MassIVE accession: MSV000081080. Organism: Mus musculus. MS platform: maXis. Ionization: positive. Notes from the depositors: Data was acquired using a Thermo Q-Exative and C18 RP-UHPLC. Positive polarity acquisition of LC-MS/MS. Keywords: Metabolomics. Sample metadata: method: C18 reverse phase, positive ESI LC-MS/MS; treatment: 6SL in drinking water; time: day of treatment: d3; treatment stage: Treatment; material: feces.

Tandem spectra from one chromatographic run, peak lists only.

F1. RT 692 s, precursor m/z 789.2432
High, over 50%: 789.2435
Low, up to 10%: 273.2062	389.2697	429.2979	438.3083	446.3138	453.8155	521.3546	725.5372	740.2136	740.5396	740.8740	740.9583	741.2132

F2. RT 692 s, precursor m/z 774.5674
High, over 50%: 774.5684
Mid, 10 to 50%: 725.5327	725.8690	726.2007	726.5308	726.8649
Low, up to 10%: 87.0499	380.2685	409.2848	438.3166	453.3082	525.8735	540.3822	569.9123

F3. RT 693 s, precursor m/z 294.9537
High, over 50%: 115.9700
Mid, 10 to 50%: 84.9475	117.9649	119.9603	133.9825	158.9745	178.0178	211.0188
Low, up to 10%: 90.9811	98.0510	109.1105	118.9739	121.9588	231.9632

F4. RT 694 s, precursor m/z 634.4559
High, over 50%: 634.4550
Mid, 10 to 50%: 90.9845	158.9703	313.2242	316.2149	330.2570	342.2426	361.2335	409.2892	416.2868	475.3474	482.8314	483.3339	631.4625

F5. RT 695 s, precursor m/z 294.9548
High, over 50%: 115.9692	117.9657
Mid, 10 to 50%: 90.9793	119.9593	126.9790	133.9820	135.9821	148.9648	158.9720	161.9757	185.9780	211.9590	231.1140	247.9852

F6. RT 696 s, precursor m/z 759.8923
High, over 50%: 759.8937
Low, up to 10%: 176.1428	373.2611	460.3307	461.3325	488.3441	518.8466	525.3788	706.5288	715.0163	740.2101	740.5443	740.8852	755.8867

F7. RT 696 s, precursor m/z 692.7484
High, over 50%: 692.7481
Mid, 10 to 50%: 467.3297	620.4479	689.2361
Low, up to 10%: 144.0797	291.2378	386.2628	397.2604	490.3538	529.2134	562.3752	591.9410	599.9454	656.0253

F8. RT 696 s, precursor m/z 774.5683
High, over 50%: 774.5694
Mid, 10 to 50%: 725.5317	725.8671
Low, up to 10%: 431.2916	438.2987	447.3208	453.3140	482.3369	569.4091	680.4987	726.2004	726.5369	726.8826	727.2063

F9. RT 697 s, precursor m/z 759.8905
High, over 50%: 759.8910
Low, up to 10%: 313.2065	373.2559	380.7629	402.7775	439.3118	460.3241	467.3445	496.3528	526.3763	605.4399	740.2048	740.5452	740.8550

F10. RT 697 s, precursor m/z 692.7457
High, over 50%: 692.7487
Mid, 10 to 50%: 367.2440	421.9774	562.3866	627.4811
Low, up to 10%: 173.1109	175.1394	377.9307	392.2868	454.8218	650.4381	679.4226	679.4796	683.8811

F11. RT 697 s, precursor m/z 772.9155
High, over 50%: 725.5345	725.8655	726.1992
Mid, 10 to 50%: 117.0964	453.3147	482.8343	569.4004	726.5344	726.8649	737.5324	767.5504
Low, up to 10%: 371.2567	395.2697	438.8168

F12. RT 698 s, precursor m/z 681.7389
High, over 50%: 681.7364
Mid, 10 to 50%: 255.1672	345.2245	533.3752	548.3945	562.4004	678.4861
Low, up to 10%: 317.2233	333.2032	426.9566	458.6618	519.3794	650.4442	667.2679

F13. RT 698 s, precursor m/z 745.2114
High, over 50%: 725.5346	745.2136
Mid, 10 to 50%: 725.8641	726.2026	741.2020
Low, up to 10%: 372.2651	409.2890	447.3180	563.4140	726.5392	726.8619	741.5522	741.9038	742.6201

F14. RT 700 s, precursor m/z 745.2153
High, over 50%: 745.2133
Mid, 10 to 50%: 725.5276	725.8631	726.1964
Low, up to 10%: 389.2690	488.8338	496.3480	525.3630	554.3932	603.9451	612.4631	693.0002	726.5394	741.2016

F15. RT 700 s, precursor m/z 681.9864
High, over 50%: 681.9888
Mid, 10 to 50%: 366.2491	388.2521	417.2817	555.3981	591.4140	593.4180	650.4634	671.9687
Low, up to 10%: 351.2523	427.4002	497.8371	548.8862	613.4406

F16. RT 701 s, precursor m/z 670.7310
High, over 50%: 670.7326
Mid, 10 to 50%: 87.0491	117.0968	338.7096	411.2718	439.3077	469.9742	526.8764	540.3837	609.4008	622.9307	667.2263	667.9653	668.4323

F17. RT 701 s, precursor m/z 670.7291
High, over 50%: 670.7268
Mid, 10 to 50%: 540.3780	667.2351	667.4272	667.7240
Low, up to 10%: 159.1230	336.2180	359.2426	364.2495	379.7508	395.7688	461.3117	482.3340	580.0786

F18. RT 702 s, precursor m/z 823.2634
High, over 50%: 823.2628
Mid, 10 to 50%: 526.3581	555.3870	774.5629	774.8904	775.2292
Low, up to 10%: 352.2281	453.3297	468.8658	492.6903	525.8896	725.5261	725.8562	774.2282

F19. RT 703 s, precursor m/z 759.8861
High, over 50%: 759.8868
Low, up to 10%: 313.2111	373.2568	402.2776	431.2946	438.3048	438.8079	448.3179	460.3172	489.3407	489.8441	525.8820	547.3813	576.9088

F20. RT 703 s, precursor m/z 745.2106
High, over 50%: 745.2124
Low, up to 10%: 186.1347	248.1741	313.2109	351.2418	380.2607	409.7943	438.8089	467.3281	496.3489	563.4052	679.4924	725.5245	725.8689

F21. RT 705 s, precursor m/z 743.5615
High, over 50%: 380.2617	389.2691	438.3091	467.3295	496.3530	505.3575	740.2875	740.5260
Mid, 10 to 50%: 186.1316	409.2863	447.3156	525.8839	621.4550	737.5397

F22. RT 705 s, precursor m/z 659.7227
High, over 50%: 659.7177
Mid, 10 to 50%: 109.1063	148.9869	157.1173	424.2785	451.3045	460.3233	467.3170	496.9373	540.8818	576.4379	623.9437	627.4545	656.7418

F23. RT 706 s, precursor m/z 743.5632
High, over 50%: 438.3128	438.8102	447.3165	467.3285	496.3594	679.4951	737.5365	740.5471
Mid, 10 to 50%: 496.8607	505.3624	525.3753	525.8781	563.4011	621.4468

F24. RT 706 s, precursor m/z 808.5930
High, over 50%: 808.5896
Mid, 10 to 50%: 759.5521	759.8935	760.2192	760.5589
Low, up to 10%: 115.0816	252.1722	446.8061	739.8878	744.8787	745.2190	745.5396	761.2126	781.5712

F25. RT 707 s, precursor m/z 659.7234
High, over 50%: 659.7228
Mid, 10 to 50%: 463.3150	540.8757
Low, up to 10%: 175.1387	233.8295	342.2322	388.2494	459.3184	497.3399	512.3319	562.4025	649.4384	654.1364	656.4783

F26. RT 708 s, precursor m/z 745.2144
High, over 50%: 745.2147
Low, up to 10%: 186.1353	313.2122	380.2653	409.2860	438.3106	447.3169	467.3325	496.3533	525.3767	525.8754	563.4040	679.4976	737.5412

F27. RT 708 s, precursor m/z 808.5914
High, over 50%: 808.5903
Mid, 10 to 50%: 759.5631	759.8861	760.2287	760.5548
Low, up to 10%: 103.0805	467.3249	475.3315	496.3648	504.8399	562.8868	744.8856	745.2106	760.8902

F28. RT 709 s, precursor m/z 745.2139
High, over 50%: 745.2137
Low, up to 10%: 186.1332	389.2688	409.2862	438.3095	447.3140	467.3294	467.8297	496.3539	496.8607	505.3586	525.3731	621.4460	737.5411

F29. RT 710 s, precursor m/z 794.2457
High, over 50%: 745.2109	745.5462	794.2449
Mid, 10 to 50%: 175.1381	419.2853	453.8162	467.3316	467.8213	482.3415	511.8546	626.9510	744.8785	745.8773	746.2194

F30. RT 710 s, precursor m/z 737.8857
High, over 50%: 380.2623	409.2887	438.3079	525.3757
Mid, 10 to 50%: 117.0955	371.2580	389.2684	438.8141	447.3133	467.3340	467.8418	525.8690	554.8949	612.4471
